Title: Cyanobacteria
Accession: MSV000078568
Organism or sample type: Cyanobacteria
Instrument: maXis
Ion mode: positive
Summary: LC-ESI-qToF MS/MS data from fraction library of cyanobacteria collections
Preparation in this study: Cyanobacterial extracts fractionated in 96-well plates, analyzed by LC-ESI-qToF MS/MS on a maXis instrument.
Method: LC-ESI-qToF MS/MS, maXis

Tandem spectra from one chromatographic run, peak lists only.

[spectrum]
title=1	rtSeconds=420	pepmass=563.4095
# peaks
195.9794   56
227.1391   60
229.1712   76
287.1440   65
351.2624   57
383.3293   999
384.3318   328
385.3326   137
397.2641   103
491.3793   67
543.2169   61
556.3430   61
561.2617   63
561.4003   94

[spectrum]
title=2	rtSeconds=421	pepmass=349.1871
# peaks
135.1145   233
159.1171   242
199.7811   214
216.0925   223
237.1081   223
256.0772   214
270.3139   999
271.3144   346
287.2183   255
303.1593   246
309.1990   223
325.3981   219
341.2002   242
347.2193   616

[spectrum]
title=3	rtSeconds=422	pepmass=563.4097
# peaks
149.0953   182
157.1099   116
247.2472   97
270.3076   105
288.9204   111
383.3305   999
384.3344   429
385.3339   158
397.7531   103
401.3416   197
402.3435   130
416.2357   101
543.3147   101
561.3935   213

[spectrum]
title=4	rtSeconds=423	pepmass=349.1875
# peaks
179.9480   343
215.1061   357
237.0086   350
270.2907   328
270.3162   999
271.3170   438
283.0579   518
303.1121   408
303.1571   539
315.1694   394
332.1893   365
346.2415   328
347.2146   430
347.2650   365

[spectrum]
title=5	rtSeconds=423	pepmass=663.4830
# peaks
188.0215   614
240.9849   785
270.0000   714
311.2529   585
322.0536   899
335.2013   699
337.1040   771
337.2356   699
349.1653   999
385.1332   628
415.1521   600
452.2494   714
580.2527   685
620.8330   614

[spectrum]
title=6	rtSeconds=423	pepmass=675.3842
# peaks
173.0137   86
191.1425   82
223.1530   78
226.9453   82
261.1797   99
313.2609   84
317.1475   90
343.0678   86
349.1758   999
349.2597   92
350.1802   362
351.1880   153
405.2049   105
660.2460   80

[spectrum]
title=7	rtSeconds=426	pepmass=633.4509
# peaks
124.9874   699
151.0846   799
197.0813   685
225.1677   628
259.1497   671
314.1949   685
333.0202   728
349.1821   685
472.2684   671
473.2030   671
533.2487   814
626.3888   785
630.3939   999
631.4178   714

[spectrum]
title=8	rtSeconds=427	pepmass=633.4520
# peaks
136.1155   186
148.1150   186
159.1292   182
191.9990   198
306.2104   173
327.0872   178
342.1356   194
362.9313   244
363.9178   202
415.2249   190
612.0868   240
631.3495   330
631.4164   999
631.9147   256

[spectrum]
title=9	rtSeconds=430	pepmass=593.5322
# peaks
149.1303   87
175.1192   88
265.2486   105
286.2035   103
310.1510   97
311.2559   320
313.2715   999
314.2773   512
337.2745   829
338.2762   153
339.2857   358
340.2998   179
575.5012   568
576.5048   229

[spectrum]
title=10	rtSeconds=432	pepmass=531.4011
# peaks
168.0627   999
216.9413   670
224.1733   658
286.1092   670
288.9097   470
293.3651   576
296.2011   599
333.6994   458
398.7683   635
407.1897   540
410.8080   470
439.2324   882
487.2407   647
528.4291   482

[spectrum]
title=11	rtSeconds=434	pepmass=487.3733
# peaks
158.9962   264
213.1331   269
265.1786   258
351.6689   264
359.2971   264
389.1858   281
395.8531   264
431.2571   281
436.2931   298
446.7388   309
484.7360   264
485.2878   258
485.3245   999
485.4110   376

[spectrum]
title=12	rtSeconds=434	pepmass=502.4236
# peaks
226.9471   333
236.1480   999
237.1553   315
257.1449   292
303.7012   321
310.1021   280
328.2652   263
346.1968   269
351.1877   298
369.7036   350
397.1688   263
422.1965   263
464.1855   263
473.2463   274

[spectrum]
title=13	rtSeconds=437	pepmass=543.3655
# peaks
158.9673   460
174.9747   451
259.0698   495
317.6828   442
363.1591   424
384.2432   424
397.2562   460
424.7727   468
480.4792   875
489.4799   495
498.4917   477
507.9990   451
540.3373   893
541.3360   999

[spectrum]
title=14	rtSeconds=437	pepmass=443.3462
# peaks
126.0510   560
229.0628   604
248.1648   681
264.8677   538
270.2322   483
337.1332   538
365.1300   527
368.1099   516
369.2754   505
398.2763   472
440.2847   571
441.1872   659
441.2666   659
441.3270   999

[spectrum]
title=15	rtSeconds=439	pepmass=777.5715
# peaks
239.2335   111
243.0812   180
313.2703   189
476.3295   156
495.2946   204
496.2971   274
497.3046   999
498.3081   471
521.3052   512
522.3165   236
523.3167   412
615.4297   105
691.4933   103
775.4387   122

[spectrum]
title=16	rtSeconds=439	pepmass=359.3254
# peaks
95.0845   159
97.1086   89
111.0173   107
123.1163   99
155.1800   87
158.9887   89
249.2583   114
267.2655   999
268.2708   132
285.2760   155
315.1622   114
317.7111   99
341.3029   958
342.3078   199

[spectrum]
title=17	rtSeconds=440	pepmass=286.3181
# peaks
135.0750   193
183.1226   171
205.1669   200
207.1356   174
214.0784   145
217.1965   153
220.9294   153
248.1772   156
249.2254   189
261.1656   153
268.3011   276
284.1570   134
284.2878   294
284.3304   999

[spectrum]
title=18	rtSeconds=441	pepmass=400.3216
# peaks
83.8696   242
124.9941   251
186.0101   251
189.9144   232
279.1339   330
314.2794   376
319.1937   390
319.2666   265
320.1920   395
338.2062   279
397.2619   641
397.7646   999
398.2649   851
398.7599   679

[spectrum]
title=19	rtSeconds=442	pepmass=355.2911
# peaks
100.0745   709
109.0633   677
177.1583   774
186.9286   790
198.9042   742
215.9196   806
224.1495   693
239.0977   693
244.1026   999
255.0111   693
297.1748   661
308.1845   806
332.3123   725
353.2006   644

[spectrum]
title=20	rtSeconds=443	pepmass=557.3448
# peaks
131.0486   554
185.0723   641
245.0661   739
249.0873   608
291.1031   587
397.2522   902
408.3396   575
444.8565   608
471.2917   554
481.9317   630
528.4918   999
548.3311   630
554.8969   554
555.3037   619

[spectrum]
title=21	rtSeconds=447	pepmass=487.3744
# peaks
223.1496   481
228.9814   500
241.1390   425
285.1544   453
293.1916   472
316.1274   453
319.1991   462
350.2448   490
352.0460   453
367.1710   527
397.7587   999
401.1966   545
411.2441   416
485.3098   647

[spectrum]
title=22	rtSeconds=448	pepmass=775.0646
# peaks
262.2506   440
313.2753   566
314.2733   296
315.2540   252
337.2729   381
473.3156   218
495.2909   462
497.3049   999
521.3181   222
522.3091   344
575.4990   300
576.5054   270
594.5223   211
712.7547   218

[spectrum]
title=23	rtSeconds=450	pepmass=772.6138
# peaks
147.1166   255
161.1366   222
262.2515   315
311.2590   383
337.2714   267
338.2728   274
461.8993   199
495.2879   447
497.3105   984
498.2992   225
521.3045   999
522.3270   203
523.3267   334
575.4975   210

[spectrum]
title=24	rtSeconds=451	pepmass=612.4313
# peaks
134.0986   542
139.1085   579
149.1026   604
167.1073   579
198.0998   542
218.1393   542
220.9377   579
266.1585   567
365.2558   542
395.3700   999
407.2830   555
413.3823   592
538.3811   654
609.3763   913

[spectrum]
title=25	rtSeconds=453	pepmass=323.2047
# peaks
145.1053   757
155.0386   693
165.1345   709
179.1078   822
237.2150   774
267.1589   789
275.1911   725
279.2368   709
283.0910   757
291.1979   838
294.1736   741
318.1863   676
321.1952   999
321.2249   693

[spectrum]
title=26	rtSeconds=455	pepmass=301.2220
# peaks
122.0524   816
132.0049   816
139.8817   799
151.1433   616
162.9730   782
173.0660   999
191.0983   765
223.0991   682
255.7331   932
258.2766   932
279.2370   699
280.2256   749
289.1606   866
299.1818   716

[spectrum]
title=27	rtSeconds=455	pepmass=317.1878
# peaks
70.0695   678
109.0998   579
124.9985   629
133.0358   592
135.1328   999
161.1338   555
173.1288   604
222.1014   567
223.1050   616
235.1323   641
279.2256   912
292.2314   691
315.0985   666
315.2170   678

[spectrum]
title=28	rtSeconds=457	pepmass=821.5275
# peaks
239.2335   528
313.2729   999
340.2914   382
414.1469   303
465.2538   399
539.2863   657
540.2946   505
577.5214   573
583.3176   314
616.3483   326
695.3979   376
817.5139   320
818.5216   303
819.4832   892

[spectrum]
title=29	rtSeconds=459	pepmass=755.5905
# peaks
105.0726   189
239.2372   113
311.2542   424
312.2647   206
313.2715   999
314.2749   117
337.2710   360
339.2890   187
465.3006   117
575.4971   334
577.5104   120
677.3915   115
737.5577   266
738.5531   111

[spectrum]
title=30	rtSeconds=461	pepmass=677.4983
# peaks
144.0929   500
145.1004   609
151.1480   440
158.9954   999
159.1189   500
174.0253   420
189.1635   430
265.0258   589
355.2115   709
477.2848   420
521.1981   460
674.2579   529
674.3694   669
675.4094   609

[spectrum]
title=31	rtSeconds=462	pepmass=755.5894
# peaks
125.1308   94
135.1164   138
311.2554   195
313.2713   999
314.2725   213
337.2727   464
338.2706   231
339.2877   249
391.2885   106
575.4340   109
575.5009   281
576.5011   184
593.5152   121
737.5482   162

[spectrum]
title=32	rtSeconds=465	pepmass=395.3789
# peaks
121.1023   169
145.1002   202
157.1022   172
161.1363   205
215.1775   345
270.1371   169
295.1886   179
304.3119   172
313.2763   260
317.1813   205
319.1918   999
320.1950   244
337.2025   514
339.2066   176

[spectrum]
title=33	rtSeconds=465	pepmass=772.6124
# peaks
203.0515   173
243.0823   169
289.1766   114
305.1769   131
311.2597   314
313.2724   249
337.2727   143
339.2830   143
495.2917   394
497.3071   999
521.3085   361
575.5024   114
590.5503   155
601.5223   126

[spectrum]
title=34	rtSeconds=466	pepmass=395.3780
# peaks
123.1145   329
158.9949   505
159.1144   361
247.2439   365
279.1441   381
289.3063   285
313.2746   465
319.1927   999
321.2091   470
337.2043   473
338.2076   261
339.2831   353
340.2224   273
393.2094   429

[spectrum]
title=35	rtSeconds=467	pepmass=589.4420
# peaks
121.1005   89
161.1288   108
163.1460   96
291.1609   94
311.2557   385
313.2734   999
319.1876   92
321.2969   108
337.2739   515
339.2863   410
425.2322   99
575.5024   674
576.5018   103
587.3819   96

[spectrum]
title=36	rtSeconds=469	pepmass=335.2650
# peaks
95.0899   439
142.0173   523
156.9724   439
157.0921   476
181.1537   392
197.1285   504
219.0745   448
221.1087   392
231.9478   448
277.1554   485
303.6765   476
317.1469   420
317.1857   439
333.2440   999

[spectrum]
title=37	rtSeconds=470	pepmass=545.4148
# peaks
175.0059   627
175.1297   813
189.0841   762
235.1290   694
290.1425   660
316.1270   627
318.3175   677
349.1799   660
365.0229   779
384.2698   745
422.2082   745
482.7525   999
508.5274   948
543.3444   779

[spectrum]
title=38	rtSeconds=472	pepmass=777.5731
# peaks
239.2424   121
241.0732   141
243.0789   139
313.2747   262
495.2898   445
496.2917   301
497.3069   999
498.3083   293
499.3123   119
521.3091   479
522.3062   273
523.3248   199
524.3370   121
774.5294   110

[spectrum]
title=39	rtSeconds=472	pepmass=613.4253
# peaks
125.0653   650
204.0225   666
226.9441   698
249.1500   650
273.2206   650
291.2388   730
313.2783   746
343.2408   793
358.3583   666
396.2253   666
411.3608   999
490.0389   666
610.4089   872
611.4222   682

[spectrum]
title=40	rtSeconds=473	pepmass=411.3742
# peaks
123.0768   408
147.1259   347
168.1143   347
206.9922   353
231.2083   544
243.0961   381
299.1948   999
300.1989   353
337.1961   455
339.2151   381
371.2201   632
400.2201   435
409.2833   421
409.7195   394

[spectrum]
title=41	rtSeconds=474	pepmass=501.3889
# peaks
146.1138   666
154.0860   583
174.1015   790
218.8743   707
245.1171   749
282.1040   610
293.1799   957
305.1593   596
370.2276   707
401.2241   596
411.3606   999
418.2836   624
457.2394   777
499.1824   596

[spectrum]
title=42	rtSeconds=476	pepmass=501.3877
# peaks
111.0361   999
158.9634   857
168.9902   946
293.0958   749
293.1700   838
320.0206   785
351.1798   910
355.1891   714
355.2754   892
383.7123   910
457.3279   732
458.3309   714
485.3491   838
498.3547   874

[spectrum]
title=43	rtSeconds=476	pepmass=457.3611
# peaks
135.1189   195
161.1489   187
292.1360   241
295.1931   999
296.1981   402
335.2464   187
351.6986   195
376.1870   282
379.2735   245
395.3281   187
415.2374   406
423.3380   203
433.2334   191
442.3412   216

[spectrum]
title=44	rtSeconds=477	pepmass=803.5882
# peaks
94.0270   632
173.1261   555
239.2023   588
353.2591   688
401.2522   555
469.2413   577
470.3154   555
473.2813   699
474.1297   544
509.2687   722
521.3116   910
523.3224   999
548.3977   843
801.4687   788

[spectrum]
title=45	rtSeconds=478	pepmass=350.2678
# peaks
131.0033   540
132.0025   294
204.8761   272
218.0801   308
223.0492   303
231.1378   406
239.2362   321
249.1461   847
295.1956   999
296.1958   357
307.1372   272
312.8696   267
313.2033   905
313.2709   883

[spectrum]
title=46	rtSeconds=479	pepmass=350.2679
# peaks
112.0239   522
130.9983   522
184.8555   407
189.0541   486
225.0441   495
231.1484   442
249.1469   972
253.1013   513
263.1599   416
278.1802   433
289.1332   495
295.1966   999
313.2000   858
331.2173   557

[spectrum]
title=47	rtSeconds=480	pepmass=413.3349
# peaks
106.0787   702
121.0956   583
154.0415   583
197.1314   595
233.2348   595
247.2373   630
289.2077   619
291.1672   630
295.1940   999
313.1925   952
331.2163   987
355.3384   607
393.2577   893
395.3628   999

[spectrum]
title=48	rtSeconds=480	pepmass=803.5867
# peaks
184.0730   484
333.2354   525
338.2762   515
400.1126   474
432.2698   566
463.6792   555
473.2549   525
495.3083   576
521.3216   999
524.3281   606
537.2924   535
714.5562   616
728.2344   505
801.4893   707

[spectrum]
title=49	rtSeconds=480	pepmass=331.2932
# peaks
95.0841   164
111.1158   154
123.1143   146
124.1225   104
139.1505   99
237.2149   93
239.2352   991
239.2805   102
240.2346   231
257.2483   147
258.2498   93
268.1681   82
313.2713   999
314.2730   323

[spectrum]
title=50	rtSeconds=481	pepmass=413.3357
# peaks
109.0685   274
114.8620   304
151.1456   345
161.1285   284
187.1471   264
208.0299   274
214.1639   264
295.1910   325
313.2068   279
351.7430   299
395.3623   999
396.3690   685
403.2315   309
410.7753   269

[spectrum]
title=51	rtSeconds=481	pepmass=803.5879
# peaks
226.9533   455
314.2755   482
340.3008   464
425.2560   446
434.1958   500
468.4867   455
493.7635   508
521.3035   571
523.3247   731
524.3096   580
551.2839   446
655.3141   446
801.4789   820
801.5611   999

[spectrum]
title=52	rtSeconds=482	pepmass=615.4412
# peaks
117.0694   224
123.1165   243
203.0509   999
204.0565   238
208.1334   234
234.1627   243
323.0753   289
339.2863   628
348.8602   252
443.2329   266
480.2548   344
487.7371   293
601.5190   490
613.3311   220

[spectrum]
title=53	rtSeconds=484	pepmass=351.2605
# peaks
95.0874   92
177.1264   90
180.1212   92
212.0592   74
216.1797   96
221.1132   999
222.1125   292
233.2165   81
309.1912   74
327.1588   75
333.2349   199
348.2805   88
349.2393   103
349.2716   134

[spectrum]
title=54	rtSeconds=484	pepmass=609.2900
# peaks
177.1052   658
395.3597   552
475.2128   634
489.2311   512
503.2454   496
532.2302   707
536.2332   536
549.2450   926
550.2543   999
563.2657   674
588.7001   496
591.2570   528
606.4320   512
607.3565   471

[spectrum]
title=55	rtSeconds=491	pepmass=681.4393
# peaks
161.0986   575
184.0774   595
224.1618   656
239.2373   504
241.1411   555
353.2623   525
396.3802   515
425.1790   999
461.2364   615
498.2956   757
573.4084   515
575.3925   555
615.4184   948
616.4153   737

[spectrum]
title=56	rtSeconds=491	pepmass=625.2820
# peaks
220.9391   372
226.9563   335
373.1825   354
449.2834   341
478.2674   546
493.2589   478
503.2530   453
519.2476   441
521.2491   999
538.2509   888
548.3035   459
565.2446   825
566.2548   701
581.2721   385

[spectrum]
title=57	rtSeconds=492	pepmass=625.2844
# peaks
319.2015   658
451.2074   641
452.2210   999
465.2238   974
466.2355   841
494.2675   958
504.2438   741
521.2534   799
522.2593   791
538.2595   691
539.2559   699
566.2440   641
623.2405   900
623.3821   633

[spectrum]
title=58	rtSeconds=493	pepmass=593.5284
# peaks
181.1568   142
239.2334   124
311.2583   539
312.2553   137
313.2719   999
314.2766   316
337.2722   762
338.2757   174
339.2891   702
340.2883   185
411.3641   231
575.5023   665
576.5098   359
591.4055   130

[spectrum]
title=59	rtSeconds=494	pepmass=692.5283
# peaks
255.1765   140
265.2466   176
309.1678   186
325.2074   154
409.3303   170
431.3044   174
504.3497   117
529.4321   156
589.4421   413
605.4380   999
606.4425   426
634.4419   121
689.4511   131
690.4094   135

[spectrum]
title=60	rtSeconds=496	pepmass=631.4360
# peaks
95.0836   358
147.1116   358
165.1320   366
185.0424   500
241.1114   449
275.2144   366
325.2092   500
326.2203   999
353.2867   416
360.1236   399
441.2245   366
443.3674   366
488.1156   424
629.3890   366

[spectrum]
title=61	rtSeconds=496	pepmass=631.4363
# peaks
137.0993   318
147.0801   261
203.0501   999
313.2736   574
314.2122   282
325.2078   272
327.0366   307
333.2415   256
337.2753   400
491.2552   261
542.8360   287
613.4041   441
617.3016   364
629.3838   313

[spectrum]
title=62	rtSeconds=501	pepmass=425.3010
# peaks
159.0162   409
284.1401   439
288.9228   522
332.6606   454
350.3116   424
352.2624   439
393.3513   568
397.7954   484
402.3013   484
404.7880   431
405.7495   431
411.3656   999
415.2287   447
423.7557   424

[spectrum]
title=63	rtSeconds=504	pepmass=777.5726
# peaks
337.2742   281
338.2766   293
339.2881   253
476.3206   190
495.2948   362
496.2946   175
497.3087   999
498.3060   229
521.3065   901
522.3134   325
523.3145   345
601.5261   249
763.5944   172
775.5374   219

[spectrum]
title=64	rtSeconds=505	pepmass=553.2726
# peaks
168.0679   490
174.1146   480
361.9838   452
370.7448   538
415.8614   586
418.8850   711
423.1985   605
511.3533   500
516.4388   500
518.3309   999
550.3340   538
551.3457   567
551.4040   480
551.4851   701

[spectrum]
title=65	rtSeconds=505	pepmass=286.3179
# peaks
170.0889   941
172.8957   980
197.0085   882
209.1510   999
246.1683   803
273.1841   686
284.2801   666

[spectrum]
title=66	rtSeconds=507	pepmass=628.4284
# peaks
95.0854   806
171.0974   894
222.9294   789
319.1951   841
326.2487   999
355.7707   789
358.1545   772
424.8950   789
471.3470   929
565.2529   824
569.3873   841
610.3492   789
613.4070   841
619.2659   824

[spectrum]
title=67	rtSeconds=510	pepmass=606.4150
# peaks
166.0923   775
178.0653   790
261.2554   686
278.2134   701
285.1070   686
367.1760   790
419.3630   731
429.3701   671
468.9178   999
484.2887   701
595.4265   775
602.7330   879
603.3221   746
603.4351   924

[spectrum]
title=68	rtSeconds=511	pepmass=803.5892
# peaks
111.1283   176
243.0729   144
266.2536   162
339.2866   253
340.2896   174
447.3481   144
521.3060   651
522.3067   266
523.3262   999
523.3846   164
524.3293   442
525.3224   268
801.4785   194
801.5458   169

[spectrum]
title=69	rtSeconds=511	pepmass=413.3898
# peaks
105.0702   173
131.0833   144
145.0966   164
159.1159   461
161.1323   189
177.1243   268
205.1589   166
245.2260   171
255.2124   218
319.1928   178
337.2036   146
395.3657   999
396.3696   261
410.7649   268

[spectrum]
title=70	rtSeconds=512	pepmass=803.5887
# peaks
338.2737   168
339.2967   147
340.2900   162
358.1658   121
481.3805   113
521.3083   884
522.3104   147
523.3190   999
524.3300   344
552.2879   153
573.3165   119
641.5179   119
797.4460   121
800.5589   119

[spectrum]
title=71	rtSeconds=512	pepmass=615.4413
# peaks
135.1188   343
185.0395   334
259.1558   277
263.2341   431
337.2711   999
339.2898   968
395.3657   277
584.3878   326
584.8843   391
601.5195   757
612.4127   391
612.8395   264
613.3508   259
613.4167   268

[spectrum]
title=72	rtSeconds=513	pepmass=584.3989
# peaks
211.0866   652
228.1386   695
277.1157   710
285.0867   594
325.2717   637
410.2634   753
431.6575   666
444.8725   768
448.9534   695
551.3541   724
563.2542   724
574.8948   768
581.7818   666
582.3954   999

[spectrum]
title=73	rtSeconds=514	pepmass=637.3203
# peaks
147.1180   274
239.0447   219
293.1437   174
295.1051   204
337.0243   926
338.0222   177
339.2849   192
353.2978   219
393.0861   862
394.0819   326
470.1255   180
525.1716   427
581.2430   999
635.3655   311

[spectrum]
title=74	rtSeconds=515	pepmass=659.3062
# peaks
164.0469   542
189.1636   584
244.1368   616
278.0874   468
288.1390   478
303.1471   457
311.0665   840
313.2711   510
330.1029   595
353.2043   489
392.2674   500
623.3340   478
638.4346   478
657.3593   999

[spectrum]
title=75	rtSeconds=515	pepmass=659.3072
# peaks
96.0915   788
215.0724   633
226.9471   675
284.1503   633
327.1952   704
410.2720   633
421.2034   774
444.3401   718
484.7447   816
533.8232   690
581.3650   999
623.8511   675
641.4052   647
641.5412   690

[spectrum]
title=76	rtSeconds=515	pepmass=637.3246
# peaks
69.8864   175
147.1175   363
239.0429   360
337.0184   587
393.0838   608
394.0835   279
469.1165   438
470.1198   211
525.1806   417
526.1835   185
527.1882   170
581.2399   999
582.2436   363
583.2438   193

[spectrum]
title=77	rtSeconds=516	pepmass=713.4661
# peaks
211.1071   532
226.9441   847
288.9237   511
305.7473   575
363.2385   554
415.2816   511
429.1685   554
511.3149   999
537.4122   651
538.4105   651
539.3224   706
540.3262   619
602.2254   554
659.2805   792

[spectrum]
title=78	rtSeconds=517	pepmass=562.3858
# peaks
220.1246   469
224.0274   478
245.1734   435
257.0427   461
397.2638   495
410.2592   495
410.7638   999
439.2430   563
449.8314   478
531.2971   538
551.8746   974
559.3726   563
559.4105   666
560.3947   837

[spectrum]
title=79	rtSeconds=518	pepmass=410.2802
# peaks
91.0559   292
151.1188   277
245.2294   331
255.2071   376
265.1493   282
272.0999   277
319.1939   999
321.2047   657
337.2053   356
338.2082   554
339.2303   346
390.3171   356
394.4643   292
395.3637   791

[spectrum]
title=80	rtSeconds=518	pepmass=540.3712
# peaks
121.0278   737
144.0692   666
169.0782   618
188.0949   571
232.1269   595
273.1317   642
300.7223   583
344.2554   666
347.2639   606
367.3424   678
417.2298   630
496.3499   999
529.8484   583
538.3837   630

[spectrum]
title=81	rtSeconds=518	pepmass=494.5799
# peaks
122.8893   586
158.9606   600
242.2870   706
281.1423   600
285.1138   679
316.1095   733
319.0425   640
350.1738   999
362.9236   586
398.8361   600
423.2110   733
456.3124   586
477.3373   946
492.2616   586

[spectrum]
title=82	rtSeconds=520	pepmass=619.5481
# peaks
95.0865   95
135.1121   91
161.1297   91
265.2599   94
337.2743   662
338.2790   205
339.2887   999
340.2917   290
527.4827   106
601.5180   754
602.5204   619
603.5275   104
616.4279   182
617.4304   91

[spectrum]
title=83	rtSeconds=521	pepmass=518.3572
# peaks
177.1212   515
202.9693   575
209.1367   585
215.0578   535
299.1266   585
438.3044   545
480.4819   525
481.3703   565
498.4825   515
507.3419   635
507.8597   716
515.3870   999
516.3875   888
516.8372   575

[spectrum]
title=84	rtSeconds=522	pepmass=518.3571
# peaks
101.0044   127
123.0791   114
176.0660   118
188.1059   127
265.1298   121
314.0924   146
395.2157   116
476.2033   123
499.1472   118
515.3898   999
515.8759   144
516.2926   130
516.3570   188
516.3930   452

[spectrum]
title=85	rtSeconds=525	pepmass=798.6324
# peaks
181.1565   174
193.1173   168
329.2501   183
337.2727   375
339.2872   198
501.3536   180
521.3055   730
523.3221   999
601.4466   204
601.5156   242
602.5181   254
620.5378   177
637.4644   160
662.3895   160

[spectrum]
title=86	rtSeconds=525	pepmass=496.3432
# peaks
158.9648   50
188.1072   51
226.9504   72
254.1410   60
258.1222   51
347.1859   54
373.2149   86
399.6989   50
401.3039   52
428.7189   51
457.3185   67
486.3713   58
494.4894   63
494.5647   999

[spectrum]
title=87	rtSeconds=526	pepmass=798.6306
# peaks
95.0913   171
127.0391   152
137.1273   157
337.2731   351
339.2869   637
465.3264   160
521.3103   999
523.3219   710
524.3296   188
547.2871   163
601.5185   536
602.5347   264
620.5363   177
787.3907   163

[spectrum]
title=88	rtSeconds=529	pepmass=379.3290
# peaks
97.1027   156
121.1000   149
145.9446   156
181.1297   156
199.1428   152
254.9189   177
295.1909   999
296.1859   297
301.2129   386
301.2782   156
313.2058   457
314.2090   205
315.1867   170
321.3287   149

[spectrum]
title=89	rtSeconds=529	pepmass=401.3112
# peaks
110.0590   548
145.9937   548
160.9999   634
161.9735   585
199.0782   646
219.0482   573
276.1295   999
277.1424   707
313.2003   573
317.1658   622
338.2447   561
360.7053   707
399.2134   962
399.3082   694

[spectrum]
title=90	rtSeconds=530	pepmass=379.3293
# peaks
119.0862   179
155.1429   201
193.1563   183
295.1949   999
301.2139   638
302.2108   243
309.1323   179
313.2048   756
331.2111   269
339.3181   201
360.2523   215
361.3155   208
377.1749   179
377.2301   193

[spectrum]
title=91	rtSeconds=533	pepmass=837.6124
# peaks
135.1189   624
181.0387   674
226.9511   999
309.2335   612
314.2864   674
319.1861   612
333.1145   600
387.1194   587
408.3271   587
452.4901   624
455.2120   600
606.2757   612
834.5306   899
835.5520   662
